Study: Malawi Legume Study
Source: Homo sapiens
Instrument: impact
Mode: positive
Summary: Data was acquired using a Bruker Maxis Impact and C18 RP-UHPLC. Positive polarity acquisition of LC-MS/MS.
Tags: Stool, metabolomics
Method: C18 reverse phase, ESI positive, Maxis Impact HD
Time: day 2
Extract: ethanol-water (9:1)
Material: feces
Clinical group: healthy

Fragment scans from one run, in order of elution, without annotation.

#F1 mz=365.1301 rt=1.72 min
132.067,64%; 140.134,71%; 142.050,60%; 172.956,67%; 223.977,71%; 243.095,62%; 249.060,71%; 273.009,67%; 300.982,71%; 337.190,78%; 338.199,60%; 338.285,76%; 355.216,67%; 358.196,100%

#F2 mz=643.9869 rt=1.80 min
138.056,67%; 333.202,75%; 335.064,94%; 354.964,67%; 365.105,67%; 372.096,83%; 386.918,61%; 391.078,67%; 391.102,100%; 430.527,86%; 460.446,89%; 510.409,72%; 548.067,86%; 641.003,81%

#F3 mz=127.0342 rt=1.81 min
82.069,9%; 83.048,6%; 84.959,8%; 98.062,5%; 102.968,15%; 109.023,5%; 110.006,5%; 127.038,100%

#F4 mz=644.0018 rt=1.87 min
163.073,50%; 273.080,48%; 316.092,100%; 326.945,52%; 333.197,48%; 365.986,52%; 404.916,54%; 479.772,60%; 481.004,52%; 481.064,56%; 547.497,62%; 562.169,58%; 580.686,50%; 584.063,62%

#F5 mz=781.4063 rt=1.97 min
169.100,16%; 171.113,22%; 187.109,45%; 200.110,14%; 229.115,9%; 258.142,10%; 355.197,24%; 356.204,11%; 374.998,9%; 397.216,11%; 517.993,9%; 553.299,18%; 644.018,10%; 781.414,100%

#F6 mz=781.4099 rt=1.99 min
171.113,8%; 187.107,38%; 199.107,12%; 229.118,7%; 355.198,14%; 367.200,10%; 432.831,6%; 436.661,6%; 553.291,15%; 595.315,5%; 657.638,6%; 745.809,7%; 776.895,5%; 781.407,100%

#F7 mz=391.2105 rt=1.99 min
119.035,10%; 171.113,14%; 187.107,100%; 199.110,16%; 201.127,12%; 209.091,11%; 229.115,13%; 252.927,11%; 279.153,11%; 289.133,9%; 314.089,10%; 347.190,10%; 355.187,16%; 367.196,26%

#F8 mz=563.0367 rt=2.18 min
243.010,7%; 243.969,7%; 258.059,7%; 271.029,16%; 293.012,100%; 293.968,7%; 294.019,16%; 295.002,17%; 311.003,8%; 311.021,10%; 337.100,9%; 415.268,8%; 471.149,8%; 516.569,13%

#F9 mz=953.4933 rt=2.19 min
171.109,16%; 187.106,40%; 188.107,15%; 229.119,20%; 314.995,29%; 355.196,26%; 371.192,21%; 401.199,17%; 438.207,19%; 553.293,33%; 554.302,15%; 563.272,15%; 634.754,16%; 953.500,100%

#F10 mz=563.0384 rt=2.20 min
120.938,4%; 121.844,4%; 156.010,4%; 253.121,5%; 271.029,7%; 293.012,100%; 294.018,11%; 295.009,7%; 309.141,4%; 311.021,10%; 311.053,8%; 337.104,6%; 425.204,4%; 475.019,4%

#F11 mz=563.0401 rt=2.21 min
159.079,9%; 203.986,11%; 257.991,11%; 270.972,9%; 271.029,21%; 293.012,100%; 294.020,26%; 295.009,29%; 317.996,10%; 337.110,11%; 345.017,9%; 366.921,10%; 412.438,9%; 459.041,9%

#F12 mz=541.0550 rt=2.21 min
155.120,5%; 156.012,41%; 157.014,6%; 177.977,5%; 202.030,5%; 250.007,7%; 271.031,100%; 272.027,14%; 273.026,12%; 307.157,5%; 338.121,8%; 344.987,6%; 362.978,4%; 463.949,6%

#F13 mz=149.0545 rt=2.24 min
105.032,33%; 106.028,2%; 122.017,5%; 130.026,3%; 130.085,4%; 132.003,4%; 134.967,2%; 149.058,100%

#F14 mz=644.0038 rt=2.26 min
118.088,7%; 170.078,8%; 215.897,7%; 218.050,7%; 254.994,10%; 268.963,10%; 313.005,8%; 363.933,8%; 368.140,12%; 377.165,9%; 395.066,8%; 575.973,9%; 577.176,8%; 644.010,100%

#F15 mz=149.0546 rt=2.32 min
81.032,15%; 90.904,19%; 95.050,16%; 105.011,23%; 105.033,100%; 112.017,18%; 117.049,17%; 132.008,13%; 138.034,18%

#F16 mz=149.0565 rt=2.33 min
95.047,3%; 105.033,43%; 106.038,6%; 107.024,4%; 147.039,3%; 149.060,100%

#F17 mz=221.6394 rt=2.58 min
99.041,7%; 103.053,11%; 105.037,7%; 107.049,100%; 128.058,9%; 128.985,8%; 144.079,12%; 165.007,7%; 179.090,10%; 202.968,9%; 206.120,9%; 207.127,11%; 208.058,11%; 220.128,10%

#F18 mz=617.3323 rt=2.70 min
243.936,37%; 245.936,90%; 247.931,62%; 287.943,32%; 289.944,42%; 291.938,29%; 331.956,62%; 332.937,34%; 351.959,46%; 393.971,61%; 475.991,71%; 477.989,48%; 540.004,100%; 558.018,40%

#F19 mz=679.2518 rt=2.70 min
181.083,9%; 195.116,9%; 261.059,8%; 285.070,9%; 313.970,10%; 337.106,66%; 338.100,10%; 339.108,9%; 365.096,21%; 365.137,100%; 366.138,13%; 367.144,10%; 385.020,8%; 486.491,12%

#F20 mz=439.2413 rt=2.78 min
119.050,27%; 127.089,19%; 147.043,100%; 148.048,22%; 204.104,40%; 205.101,29%; 218.132,27%; 264.250,14%; 274.183,34%; 275.188,24%; 292.204,73%; 293.207,27%; 297.136,16%; 439.241,41%

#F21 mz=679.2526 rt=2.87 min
210.990,9%; 235.120,8%; 305.068,8%; 317.197,8%; 337.105,64%; 346.971,8%; 347.038,9%; 365.135,100%; 366.144,22%; 368.774,8%; 404.979,9%; 413.234,8%; 426.406,10%; 669.852,10%

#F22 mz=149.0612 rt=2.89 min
95.045,2%; 105.032,35%; 115.039,2%; 116.971,4%; 127.009,4%; 130.081,4%; 131.863,3%; 136.033,4%; 146.999,3%; 149.060,100%

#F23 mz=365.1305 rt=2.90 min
146.059,78%; 160.992,81%; 165.037,78%; 205.074,78%; 230.988,78%; 247.013,89%; 254.041,100%; 255.947,87%; 261.962,92%; 288.058,78%; 298.114,81%; 321.209,78%; 341.689,92%; 355.200,87%

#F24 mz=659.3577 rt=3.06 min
157.063,11%; 175.068,21%; 227.094,10%; 229.161,17%; 231.147,9%; 275.160,9%; 286.142,11%; 302.076,12%; 337.103,22%; 343.116,9%; 345.213,12%; 483.113,11%; 497.031,9%; 659.358,100%

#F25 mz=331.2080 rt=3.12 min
85.065,3%; 105.038,7%; 110.071,3%; 149.060,92%; 150.064,5%; 178.995,3%; 215.090,3%; 242.099,3%; 258.100,4%; 277.106,4%; 301.126,3%; 309.964,4%; 329.195,11%; 331.212,100%

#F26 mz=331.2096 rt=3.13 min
105.034,8%; 136.096,3%; 141.089,3%; 149.060,77%; 150.060,6%; 180.103,2%; 231.149,3%; 246.969,3%; 269.783,3%; 271.062,3%; 272.157,3%; 275.094,3%; 329.189,8%; 331.211,100%

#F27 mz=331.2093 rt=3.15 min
105.031,2%; 106.034,2%; 109.103,2%; 122.882,2%; 149.060,72%; 150.060,7%; 151.863,2%; 152.092,2%; 183.151,2%; 250.126,2%; 308.882,2%; 309.170,2%; 329.194,13%; 331.209,100%

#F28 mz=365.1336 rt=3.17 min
136.064,5%; 144.100,5%; 196.162,4%; 213.914,4%; 217.040,4%; 248.045,4%; 254.111,4%; 265.867,4%; 305.029,4%; 308.013,4%; 312.896,4%; 315.192,6%; 362.800,4%; 365.136,100%

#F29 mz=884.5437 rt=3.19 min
181.093,11%; 199.108,15%; 294.178,12%; 312.184,8%; 329.187,10%; 339.178,12%; 440.791,8%; 527.282,11%; 640.388,10%; 658.377,40%; 659.356,11%; 659.397,10%; 713.793,8%; 884.547,100%

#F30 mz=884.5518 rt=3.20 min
138.053,7%; 182.102,7%; 187.144,9%; 199.106,8%; 389.094,7%; 425.285,10%; 426.238,8%; 527.287,12%; 640.364,8%; 641.361,9%; 658.372,27%; 659.368,7%; 834.760,7%; 884.545,100%
